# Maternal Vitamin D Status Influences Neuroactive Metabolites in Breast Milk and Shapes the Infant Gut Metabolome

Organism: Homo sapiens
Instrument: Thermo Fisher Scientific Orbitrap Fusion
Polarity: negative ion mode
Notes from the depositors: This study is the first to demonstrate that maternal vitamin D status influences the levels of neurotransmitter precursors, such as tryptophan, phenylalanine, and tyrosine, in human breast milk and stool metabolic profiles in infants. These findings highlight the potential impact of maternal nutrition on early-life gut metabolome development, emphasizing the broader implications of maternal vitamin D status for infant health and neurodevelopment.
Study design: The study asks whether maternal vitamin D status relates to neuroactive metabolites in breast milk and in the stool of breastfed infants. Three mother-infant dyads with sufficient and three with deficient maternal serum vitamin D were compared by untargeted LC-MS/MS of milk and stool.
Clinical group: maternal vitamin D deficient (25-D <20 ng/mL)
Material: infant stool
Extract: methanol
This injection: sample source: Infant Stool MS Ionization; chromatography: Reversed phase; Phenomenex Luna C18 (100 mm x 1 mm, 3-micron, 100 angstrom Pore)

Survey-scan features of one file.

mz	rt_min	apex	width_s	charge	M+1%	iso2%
378.7781	4.39	1.5e4	25	-	-	-
121.0294	4.40	3.9e4	5	-	-	-
146.9233	4.41	1.6e4	4	-	-	-
117.9286	4.41	9.0e4	2	-	-	-
309.8562	4.41	3.0e4	36	-	-	-
350.8579	4.41	1.8e4	26	-	-	-
307.8558	4.42	4.7e4	40	-	-	-
469.7810	4.42	1.9e4	22	-	-	-
146.9386	4.43	6.9e4	52	-	-	-
162.8935	4.43	2.2e4	250	-	-	-
146.9233	4.43	1.8e4	10	-	-	-
129.0557	4.44	8.8e4	81	-	-	-
118.9985	4.44	2.8e4	8	-	-	-
174.9561	4.44	1.8e4	53	-	-	-
202.0843	4.45	1.5e4	15	-	-	-
145.9308	4.47	9.9e4	10	1	4	-
121.0294	4.47	3.9e4	5	-	-	-
177.0404	4.50	3.2e4	117	-	-	-
350.1088	4.50	2.4e4	18	1	19	-
207.9311	4.51	9.7e4	4	-	-	-
121.0294	4.54	4.2e4	3	-	-	-
112.9855	4.55	4.3e4	12	-	-	-
145.0506	4.56	3.8e4	19	-	-	-
118.9985	4.56	2.5e4	60	-	-	-
121.0294	4.57	4.2e4	7	-	-	-
288.9607	4.60	1.8e4	3	-	-	-
349.9938	4.61	1.8e4	22	-	-	-
118.0226	4.62	8.3e4	5	-	-	-
145.0506	4.62	3.6e4	4	-	-	-
202.0713	4.62	1.5e4	8	-	-	-
288.9607	4.63	2.4e4	2	-	-	-
144.0666	4.64	5.9e4	5	-	-	-
605.1930	4.64	2.6e4	19	-	-	-
257.9474	4.64	1.9e4	20	-	-	-
199.9419	4.67	1.8e4	25	-	-	-
408.9919	4.68	2.0e4	15	-	-	-
202.0844	4.68	1.6e4	9	-	-	-
262.9452	4.69	2.3e4	28	-	-	-
259.9465	4.69	2.2e4	27	-	-	-
288.9607	4.70	3.0e4	4	-	-	-
459.9032	4.71	1.6e4	15	-	-	-
333.0953	4.72	1.0e5	17	1	12	-
172.9542	4.72	3.1e4	28	-	-	-
576.9216	4.72	1.9e4	11	1	28	-
287.8666	4.73	5.4e4	28	-	-	-
257.0280	4.73	3.2e4	16	-	-	-
290.9656	4.73	3.0e4	18	-	-	-
202.0715	4.73	1.6e4	7	-	-	-
112.9855	4.74	3.5e4	2	-	-	-
114.9340	4.74	3.5e4	7	-	-	-
202.0843	4.77	1.8e4	46	-	-	-
121.0294	4.78	4.2e4	2	-	-	-
145.0506	4.78	3.8e4	4	-	-	-
260.9340	4.78	2.3e4	22	-	-	-
285.9621	4.79	2.4e4	17	-	-	-
118.0225	4.80	9.6e4	2	-	-	-
112.9855	4.80	4.4e4	25	-	-	-
233.9468	4.80	2.7e4	30	-	-	-
404.8846	4.82	2.6e4	25	-	-	-
218.9445	4.84	2.4e4	30	-	-	-
117.9285	4.85	7.8e4	2	-	-	-
145.0506	4.85	3.5e4	2	-	-	-
202.0714	4.85	1.7e4	6	-	-	-
114.9340	4.85	3.9e4	33	-	-	-
117.9286	4.87	8.6e4	19	-	-	-
145.0506	4.88	3.2e4	2	-	-	-
157.0142	4.90	8.5e4	4	-	-	-
145.0506	4.91	3.8e4	3	-	-	-
129.0557	4.91	8.6e4	23	-	-	-
121.0294	4.91	4.6e4	9	-	-	-
378.8689	4.94	4.5e4	38	-	-	-
345.9624	4.94	4.3e4	15	-	-	-
202.0716	4.94	1.7e4	2	-	-	-
158.0823	4.94	1.2e5	2	-	-	-
145.0506	4.97	3.5e4	2	1	11	-
144.0666	4.98	6.1e4	11	-	-	-
189.0405	4.98	6.4e4	11	1	10	-
202.0852	4.98	1.6e4	4	-	-	-
162.9824	4.99	3.2e4	231	-	-	-
145.0506	5.00	3.8e4	5	-	-	-
176.0281	5.04	5.6e4	23	1	22	-
121.0294	5.05	4.5e4	6	-	-	-
202.0715	5.05	1.9e4	5	-	-	-
207.9311	5.06	9.3e4	5	1	4	-
145.0506	5.08	3.6e4	5	-	-	-
274.9500	5.09	6.1e4	25	1	8	-
273.9419	5.12	6.9e4	22	-	-	-
129.0557	5.13	8.2e4	4	-	-	-
207.9312	5.17	1.1e5	6	-	-	-
115.0400	5.17	2.5e4	137	-	-	-
145.9308	5.18	1.0e5	26	-	-	-
131.0713	5.18	2.6e4	132	-	-	-
112.9855	5.19	4.2e4	15	-	-	-
202.0715	5.19	1.9e4	6	-	-	-
144.0666	5.20	6.7e4	8	-	-	-
121.0294	5.20	4.5e4	3	-	-	-
171.9105	5.20	2.1e4	111	-	-	-
145.0506	5.21	4.1e4	6	-	-	-
322.8976	5.21	3.9e4	202	-	-	-
169.9927	5.25	2.3e4	305	-	-	-
